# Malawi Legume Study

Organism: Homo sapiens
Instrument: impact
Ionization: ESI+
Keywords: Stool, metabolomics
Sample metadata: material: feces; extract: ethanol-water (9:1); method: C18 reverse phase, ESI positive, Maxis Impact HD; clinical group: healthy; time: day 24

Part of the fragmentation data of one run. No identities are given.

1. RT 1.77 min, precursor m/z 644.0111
质荷比  相对强度
188.0091  1
229.9622  1
254.9232  1
267.9487  1
285.9596  1
374.0388  1
408.9702  1
411.1470  1
414.2701  1
431.1544  1
467.0309  1
482.1098  1
487.5541  1
518.0040  1
518.0299  1
538.0143  1
538.0683  1
540.0046  2
566.6697  1
582.0105  1
591.4556  1
595.1076  1
597.9765  2
602.0195  5
603.0334  2
617.9861  1
619.9839  1
630.9899  2
635.8292  1
640.4921  1
641.0046  15
641.5147  6
641.9678  1
644.0090  100

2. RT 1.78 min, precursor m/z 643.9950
质荷比  相对强度
126.0533  6
149.0567  5
165.0607  8
253.8729  7
287.0009  5
289.9412  6
305.9722  8
330.0876  7
331.9493  6
338.2022  5
350.9549  6
415.9768  5
472.5565  6
475.9377  5
523.4706  6
525.5853  5
540.0065  7
549.4460  7
559.1249  6
562.0079  5
582.0162  8
601.9133  5
601.9647  8
602.0239  35
617.9758  5
622.0280  10
631.5205  5
637.9667  11
640.8187  7
641.0032  100
641.2296  9
641.5112  29
641.7471  5
642.0018  15

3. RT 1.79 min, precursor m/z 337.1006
质荷比  相对强度
130.0505  5
159.9688  4
161.9237  4
201.1492  3
202.0434  3
206.1136  9
207.0497  4
211.0931  4
211.1162  3
218.0372  5
231.1452  4
234.1016  5
235.1412  4
241.8538  3
242.9602  3
257.1987  3
270.9683  4
279.0995  4
295.1156  5
296.1192  3
297.1097  5
305.1022  3
329.2058  3
335.2035  4
337.1036  100

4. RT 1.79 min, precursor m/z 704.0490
质荷比  相对强度
204.9716  3
208.8705  4
211.9997  5
344.2081  3
349.1625  4
373.9781  4
380.9890  4
396.9440  3
435.9855  7
455.3924  4
464.3565  4
478.0381  4
483.9182  4
520.0057  4
536.0098  4
539.9686  3
545.0576  3
547.5683  4
592.4628  5
599.0756  4
602.0234  11
618.6847  3
622.0226  4
623.0410  4
637.9653  3
640.9088  4
642.9564  4
643.8940  8
643.9459  8
644.0068  100
644.9241  3
645.0327  9
646.0071  4
677.9785  4
685.9813  8
699.6882  4

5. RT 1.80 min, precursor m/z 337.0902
质荷比  相对强度
83.0815  36
154.9471  49
206.0812  34
206.1204  100
207.1255  56
234.1156  46
237.1294  46
249.1046  57
250.9327  48
254.0120  31
256.0514  28
260.1433  57
294.8966  34
319.1981  36
326.3770  44
335.1389  28

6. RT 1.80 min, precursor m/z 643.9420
质荷比  相对强度
138.0103  5
165.9402  6
204.9709  6
206.9689  7
213.1310  6
226.9494  7
243.9321  7
246.9430  6
249.8903  5
268.9247  6
272.0539  7
274.9298  5
290.9253  5
303.1941  8
338.0308  6
353.9505  6
391.9753  6
398.4622  5
440.0858  6
520.0076  6
520.9977  6
540.9971  6
542.0004  11
574.0157  6
582.0087  11
583.0154  7
597.9694  10
598.9565  6
602.0317  42
603.0179  6
617.9675  10
640.3748  6
641.0063  100
641.5104  41
641.9556  7
642.0167  16

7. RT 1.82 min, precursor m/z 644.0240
质荷比  相对强度
149.0137  14
170.9647  12
228.9075  13
265.9457  18
289.9637  12
290.9270  14
296.9336  12
313.9225  12
348.0927  12
350.9406  14
377.9135  13
393.9951  13
438.0995  14
452.9576  20
455.9687  13
497.9912  18
512.3491  17
518.0084  14
521.4049  13
535.2661  13
561.9998  25
583.0260  22
595.4961  15
599.9140  13
601.9800  36
602.0220  100
619.9358  13
619.9802  12
624.1054  19
636.8008  13
637.9869  15
639.9552  15
640.9359  21
641.0018  66
641.5046  32
642.0060  16

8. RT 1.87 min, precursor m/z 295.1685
质荷比  相对强度
91.0499  6
120.0560  10
126.0598  13
127.0380  11
132.1045  8
136.0765  100
137.0768  19
144.0791  7
150.0733  11
150.9940  6
152.9967  6
168.0608  6
169.1027  5
177.0627  10
201.0088  11
206.1097  5
236.9594  6
249.1660  6
252.8929  7
254.9042  7
268.0512  5
273.0642  6
275.0259  10
278.1230  7
278.9725  7
281.1187  7
295.1654  21

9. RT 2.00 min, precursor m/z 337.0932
质荷比  相对强度
105.0299  30
115.9596  36
133.0632  21
176.0965  24
177.0513  28
206.1160  100
211.2091  24
219.0856  26
252.9418  29
260.9617  20
266.1227  29
279.0829  29
281.0983  23
311.9229  20
319.1953  41
331.2151  49
335.1145  20
335.1840  20

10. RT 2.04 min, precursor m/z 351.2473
质荷比  相对强度
107.0502  14
118.9802  5
128.1036  12
129.1035  4
135.1154  5
159.0909  5
171.1134  4
185.0175  3
185.1603  4
187.0405  4
192.8858  5
201.1074  5
202.1977  6
206.1192  100
207.0863  3
207.1190  8
215.1147  4
229.9210  4
236.0382  4
264.8915  3
265.8751  4
268.1346  3
285.1753  3
296.1813  6
297.9817  4
303.1877  5
329.0025  5
329.9715  8
332.2348  3
333.2103  4
339.0094  9
349.1615  4
351.2492  57

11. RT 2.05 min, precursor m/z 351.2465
质荷比  相对强度
89.0960  6
99.0424  5
100.0784  5
107.0142  7
107.0444  7
112.1133  5
120.9798  8
149.0563  10
165.9471  6
167.1773  7
178.0848  8
187.0726  4
189.0233  4
197.0730  5
198.1203  6
202.1919  8
206.1170  100
207.1183  17
208.7844  6
209.0691  5
217.0800  7
248.9072  7
265.1910  8
269.1613  6
287.9814  5
288.9922  6
304.9920  6
318.9460  4
331.9562  6
332.1635  7
332.2299  5
336.1123  5
349.0663  5
349.1648  6
349.6888  7
351.2467  45

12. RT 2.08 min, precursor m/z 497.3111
质荷比  相对强度
169.1021  7
171.0449  8
181.9862  7
184.1281  10
201.0097  8
207.0656  11
207.1168  9
250.9411  9
274.9100  9
290.0749  8
303.1336  8
303.1708  8
322.2071  8
333.9632  7
339.2113  10
352.2138  7
360.2259  16
362.2461  7
362.6869  8
377.2537  25
381.2146  9
383.9339  8
426.0410  7
431.1096  9
437.2467  10
449.0742  9
451.6575  9
457.2910  7
464.1267  11
475.2281  7
489.7003  8
491.2165  9
495.3132  7
495.4099  9
495.7259  11
497.3131  100

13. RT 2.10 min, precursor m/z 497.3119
质荷比  相对强度
112.1103  7
129.1374  6
130.1272  12
169.1323  8
204.1067  7
211.1441  6
230.1141  7
244.8909  6
248.9185  6
275.1722  9
276.0295  6
283.0172  8
284.1105  7
296.9552  8
312.0971  8
329.1412  7
338.1186  9
348.6567  7
360.2253  6
362.2450  11
377.2554  19
378.2541  13
397.0609  6
415.4350  7
419.7333  6
442.3918  6
459.1652  7
464.1761  7
475.2454  7
477.9905  6
479.9734  11
480.1849  6
486.2487  6
494.1407  6
495.2989  9
497.3120  100

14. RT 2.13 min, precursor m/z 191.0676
质荷比  相对强度
128.0438  8
131.0834  7
146.0363  6
146.0610  100
147.1105  7
149.0764  6
167.9726  8
168.9796  9
169.0447  9
174.0571  5
175.0348  6
175.0638  8
184.0941  6
191.0693  17

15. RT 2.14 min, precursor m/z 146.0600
质荷比  相对强度
81.9095  10
99.0418  5
110.9906  13
127.0451  11
128.0480  9
146.0579  100

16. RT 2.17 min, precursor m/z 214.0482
质荷比  相对强度
84.9602  14
86.0945  7
125.9857  5
143.9949  5
144.0819  6
149.9406  7
152.9431  5
154.9347  7
163.0098  7
214.0459  100

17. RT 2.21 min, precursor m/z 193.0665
质荷比  相对强度
93.0553  5
123.0365  5
127.0403  4
128.0471  12
129.0509  7
132.0436  4
133.0702  5
135.0423  12
146.0274  4
146.0614  100
150.0216  5
156.0152  5
157.0754  9
159.0353  5
168.9752  7
170.9649  5
174.0576  15
182.0106  9
188.9271  4
191.0164  4

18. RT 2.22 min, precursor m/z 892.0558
质荷比  相对强度
156.0127  13
177.9719  4
245.9331  5
271.0324  48
272.0359  7
273.0261  10
393.9680  9
475.9987  4
540.0062  3
622.0271  100
623.0311  10
624.0353  5

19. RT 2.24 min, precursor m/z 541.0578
质荷比  相对强度
116.0272  5
156.0103  24
271.0321  100
272.0327  11
273.0291  11
334.0961  4
427.9772  3
539.2783  3

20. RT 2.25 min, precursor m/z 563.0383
质荷比  相对强度
144.0884  4
177.9764  3
219.1160  3
272.0433  3
276.9703  3
277.7518  3
278.9321  3
287.9518  4
293.0135  100
294.0133  12
294.2272  4
295.0125  11
296.0001  4
311.0276  10
363.0211  7
365.0090  4
383.1864  3
409.1797  4
425.2105  3
434.9661  3
436.4062  3
451.0999  6
523.0955  3
541.5507  3
548.7884  3

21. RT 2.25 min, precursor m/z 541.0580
质荷比  相对强度
108.0462  4
138.0562  4
140.0683  4
155.0637  4
156.0096  57
158.0083  5
190.0287  4
231.9136  4
236.1214  4
258.9401  6
262.8500  4
267.0695  4
267.1653  4
271.0334  100
272.0379  26
273.0263  16
290.0844  4
314.1344  6
336.1793  5
337.1044  4
351.0336  4
359.7111  5
363.0160  7
379.0289  4
390.1907  5
401.1801  5
401.9536  4
419.4760  4
423.0232  5
447.1686  5
474.5110  5
489.2558  5
493.2211  4
526.2338  4
539.2050  4
539.2725  5

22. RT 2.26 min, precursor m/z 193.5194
质荷比  相对强度
92.0496  48
97.0147  54
107.0591  48
133.0999  61
134.9413  39
135.0161  78
135.0444  100
142.0806  41
146.0593  91
147.0559  52
150.0243  70
189.9986  78
191.0188  83

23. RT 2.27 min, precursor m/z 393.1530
质荷比  相对强度
102.9939  12
129.1040  9
175.0866  11
177.0117  9
195.9802  10
213.1598  9
216.0891  100
221.0540  10
225.0612  13
225.1302  9
231.1036  14
240.0905  20
241.0929  16
265.1222  11
266.1508  10
272.1193  10
275.0667  11
288.6973  9
300.1092  58
301.1118  9
311.9395  10
322.6613  12
333.0144  10
337.1036  9
339.7017  11
353.1750  10
360.0175  19
361.1166  14
363.0126  18
365.1930  9
366.8722  9
367.9345  10
372.0375  11
376.1472  13
387.9818  9
393.1542  100

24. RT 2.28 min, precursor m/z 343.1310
质荷比  相对强度
130.0499  5
136.0754  5
142.0866  13
157.0720  4
163.0747  17
187.1075  5
188.1250  5
190.9636  8
194.0410  6
194.0644  7
201.0889  9
202.9416  6
210.9226  8
212.0952  7
219.0180  6
235.8694  6
252.1101  6
258.1580  6
265.2087  5
267.0751  5
270.9551  5
272.1813  6
273.1313  5
273.9919  7
295.1221  6
300.9073  6
301.0444  6
303.9386  6
312.9278  10
314.6660  9
318.9723  6
333.0497  9
341.0487  5
343.1321  100

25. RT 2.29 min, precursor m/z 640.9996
质荷比  相对强度
160.9911  13
186.0700  10
197.0438  11
204.9730  20
212.9218  10
245.9357  13
300.6876  16
310.9378  11
313.8817  11
318.9901  12
325.1164  10
393.9711  11
400.0504  13
423.2025  16
435.0096  12
436.9786  18
440.8983  14
455.9865  17
475.8221  13
483.7639  11
517.9718  11
518.0107  15
535.9238  10
544.0005  11
562.0100  16
563.0201  11
582.0135  19
582.0584  13
594.2314  12
602.0242  95
602.0862  11
611.1168  11
618.0152  10
619.1343  12
622.0266  14
640.9996  100

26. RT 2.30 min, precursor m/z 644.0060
质荷比  相对强度
157.0053  3
159.1150  2
178.0963  3
185.9500  3
186.0801  4
208.9301  4
255.9894  3
287.9590  4
309.9466  2
312.0011  3
313.9897  3
345.1679  2
378.8536  2
401.1289  3
419.0700  3
422.7905  3
455.9925  3
478.4072  3
510.9048  3
530.0936  4
534.9548  2
541.0228  3
558.0114  2
572.5555  3
581.9742  3
582.0206  3
582.2754  3
602.0280  13
603.0332  4
609.3401  3
622.0457  3
637.9413  4
641.0076  21
641.4979  16
642.0219  6
644.0070  100

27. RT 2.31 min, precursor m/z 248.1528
质荷比  相对强度
84.0791  6
99.8560  6
101.0685  6
104.0644  5
105.0670  4
110.0965  5
112.1125  12
113.0687  5
119.0484  8
120.0597  7
131.0002  4
145.0215  4
147.0476  5
155.1178  39
156.1214  7
165.0725  4
172.0886  4
175.0281  5
179.0862  4
182.0721  6
182.9934  4
196.1205  4
197.0127  4
198.1278  4
206.9224  4
208.0839  5
210.0650  7
212.1698  4
225.0903  100
226.0639  13
226.0984  12
229.2024  11
230.2069  5
237.0440  7
240.1420  13
248.1515  47

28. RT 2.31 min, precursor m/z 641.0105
质荷比  相对强度
144.0656  10
165.0437  11
185.9422  12
187.1084  9
203.0705  10
204.0839  8
207.1208  9
228.0788  11
229.9583  12
246.9258  11
250.1477  11
267.9103  10
289.8845  11
290.9186  9
306.9923  13
329.0746  9
330.0005  11
360.1178  9
374.9867  21
393.9622  16
394.0569  12
419.8784  11
455.9945  21
463.0869  10
504.6036  10
508.2912  19
516.0837  10
521.9969  10
529.3080  10
530.2690  11
576.9971  9
581.0386  9
581.3057  10
583.0182  9
602.0215  62
641.0015  100

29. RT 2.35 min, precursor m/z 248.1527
质荷比  相对强度
84.0795  5
91.0553  5
107.0483  3
112.1111  10
119.0496  8
155.1176  39
163.0383  3
207.0764  3
210.0655  7
212.1803  3
225.0911  100
226.0937  22
227.0995  3
227.1469  8
229.2012  35
230.2064  8
239.1112  3
240.1444  4
248.1524  97

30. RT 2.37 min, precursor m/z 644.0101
质荷比  相对强度
108.0570  2
166.1217  2
184.9226  3
216.1479  2
217.0820  2
228.9791  2
244.1312  2
246.9178  2
247.9287  2
250.9143  2
276.9890  2
312.9296  2
331.9600  3
354.4343  2
384.9907  2
432.1918  2
484.9907  2
498.3023  2
499.9781  2
508.5309  3
509.4983  2
523.0580  2
529.8329  2
562.0060  4
601.9011  2
602.0231  12
603.0370  5
622.0167  3
624.0527  2
627.2206  2
638.9756  2
640.2930  2
640.9984  32
641.4705  3
642.0063  2
644.0142  100

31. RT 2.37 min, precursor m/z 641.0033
质荷比  相对强度
157.0973  9
177.0301  9
186.0784  8
224.9712  11
227.1012  11
270.1491  9
272.9248  9
300.1221  10
325.9582  10
339.2227  9
340.0367  11
350.0020  10
361.9927  13
390.8157  8
406.3852  11
421.2379  11
424.8273  8
439.9786  9
455.9942  14
469.9532  11
477.9307  8
496.3086  10
496.9943  8
502.0101  9
522.1483  8
538.7879  8
549.4720  13
565.2292  11
582.0043  15
599.9652  11
601.7937  12
602.0215  42
603.0594  12
617.9483  8
619.9816  12
641.0073  100

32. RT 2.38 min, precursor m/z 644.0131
质荷比  相对强度
126.0553  2
174.1438  1
174.9898  1
221.0306  1
247.9145  2
280.1418  1
291.0681  1
297.9905  2
317.9933  1
352.9088  2
402.9739  2
413.7801  1
431.6562  1
459.6524  2
480.5023  2
483.1735  1
497.1310  2
502.3830  2
528.0853  1
538.7156  1
541.9670  1
542.0010  1
554.8924  2
593.6371  2
599.4285  2
601.9267  1
602.0164  6
603.0266  4
622.0161  2
627.8004  2
641.0012  21
641.4976  4
641.7489  2
642.0199  3
642.3566  1
644.0140  100

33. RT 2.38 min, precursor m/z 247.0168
质荷比  相对强度
91.0547  4
112.1100  7
113.0696  4
119.0505  10
120.0546  15
123.0414  3
129.1405  5
155.1198  39
156.1197  4
172.1452  4
178.0781  5
179.0855  6
181.0683  3
182.0704  4
197.0501  4
197.0985  3
203.2235  4
204.2288  3
205.0625  4
207.0766  3
210.0701  6
211.0676  6
212.1782  5
218.1379  3
225.0420  4
225.0930  100
226.0941  26
226.1613  4
227.1512  3
229.1707  4
229.2023  47
230.2195  4
240.1034  3

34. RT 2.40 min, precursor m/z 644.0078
质荷比  相对强度
204.0864  2
214.9878  1
245.9326  1
246.0801  2
248.9087  2
249.8963  1
250.0340  1
254.9207  1
269.0767  2
271.9746  1
311.9958  1
321.1607  2
371.9812  3
375.7141  2
391.0893  2
426.8665  2
437.1295  2
468.8902  2
479.9793  2
483.1996  2
495.2872  2
514.2022  2
516.8842  2
601.9641  2
602.0249  14
625.0643  2
631.5071  2
640.9186  3
641.0034  13
641.2625  1
641.5243  3
642.0042  5
644.0118  100

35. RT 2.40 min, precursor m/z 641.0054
质荷比  相对强度
112.9890  7
115.9839  8
156.0481  11
179.0022  7
203.0513  8
208.9641  10
212.9137  9
229.9209  10
230.9393  9
238.0689  11
269.9224  8
274.9385  11
341.0799  7
352.9464  7
357.2303  8
361.0771  8
393.9643  10
433.9811  10
447.2798  9
450.9018  7
467.0181  9
467.9685  8
474.2117  7
482.7788  8
495.4295  11
500.7882  10
522.0094  8
537.8394  8
555.4764  9
562.8544  9
577.8497  8
580.6747  9
581.9987  10
602.0312  34
604.4445  7
641.0048  100

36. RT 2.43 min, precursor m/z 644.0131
质荷比  相对强度
139.9995  2
162.9001  2
187.9426  1
204.0888  1
208.1170  1
262.1069  2
267.9388  1
283.2078  2
295.9626  1
325.9250  2
339.0832  2
353.1719  2
369.9918  1
414.8961  2
434.9611  1
435.9911  2
445.1230  1
447.2840  2
478.0986  1
478.9702  2
480.0671  1
495.3275  2
517.9847  2
518.0250  2
533.0015  2
594.1080  2
602.0224  14
609.9956  1
622.0284  2
637.9809  1
641.0015  10
641.2462  2
641.5023  5
642.0060  4
642.2252  2
644.0125  100

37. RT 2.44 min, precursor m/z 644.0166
质荷比  相对强度
147.0029  2
220.9768  2
232.1196  2
254.9325  1
255.0679  1
266.9893  2
290.9753  2
316.9234  2
326.9801  2
371.9562  1
372.0388  2
387.0822  1
407.9915  2
431.9770  2
444.0018  2
456.8257  2
457.0522  1
465.9390  2
469.0768  2
480.0309  1
480.9103  1
488.5149  1
502.6075  2
511.0168  2
530.0963  2
530.2256  1
561.9979  2
582.0063  2
582.3209  1
602.0248  8
603.0334  1
622.0380  2
641.0072  25
641.5075  6
642.0034  2
644.0093  100

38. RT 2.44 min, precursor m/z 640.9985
质荷比  相对强度
156.1080  7
197.1313  6
247.9331  8
254.9308  9
296.0869  8
318.9398  7
320.1668  7
331.4111  8
336.9515  8
393.9939  7
415.9730  7
418.6824  7
420.2594  7
425.0737  7
462.2272  7
464.0202  8
485.0787  6
497.9618  11
504.2945  8
518.0070  7
519.9884  6
522.0005  6
522.9927  6
535.5511  8
535.7850  10
540.0211  12
582.0108  10
601.9380  7
602.0265  22
603.0320  10
617.9568  12
622.0117  13
633.7976  6
635.9660  7
639.3691  8
641.0047  100

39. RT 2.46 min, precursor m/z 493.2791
质荷比  相对强度
120.0839  4
143.0499  3
155.1169  7
156.1209  3
170.0882  5
173.1251  4
198.0606  4
213.0903  5
213.1284  4
219.0746  4
225.0989  13
240.1563  5
265.0867  5
266.0904  4
280.1076  4
281.0099  3
285.1404  3
304.2099  3
315.1790  3
322.1427  7
330.8585  4
352.0329  5
358.9490  4
377.0229  3
418.3733  4
424.4090  4
462.5467  3
466.2892  4
468.3900  5
471.2612  3
473.2331  4
476.2059  3
476.2587  10
477.2614  4
478.2631  3
493.2861  100

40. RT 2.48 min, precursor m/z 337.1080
质荷比  相对强度
86.0989  5
134.0970  5
138.0915  5
140.0512  5
161.1068  5
170.0645  6
177.0342  5
181.0143  4
194.0269  4
219.1141  5
222.9233  4
232.9050  4
238.0959  9
267.9250  6
269.9302  5
270.0089  5
277.0310  5
280.1747  3
296.0014  5
334.1976  4
335.1592  7
337.1043  100
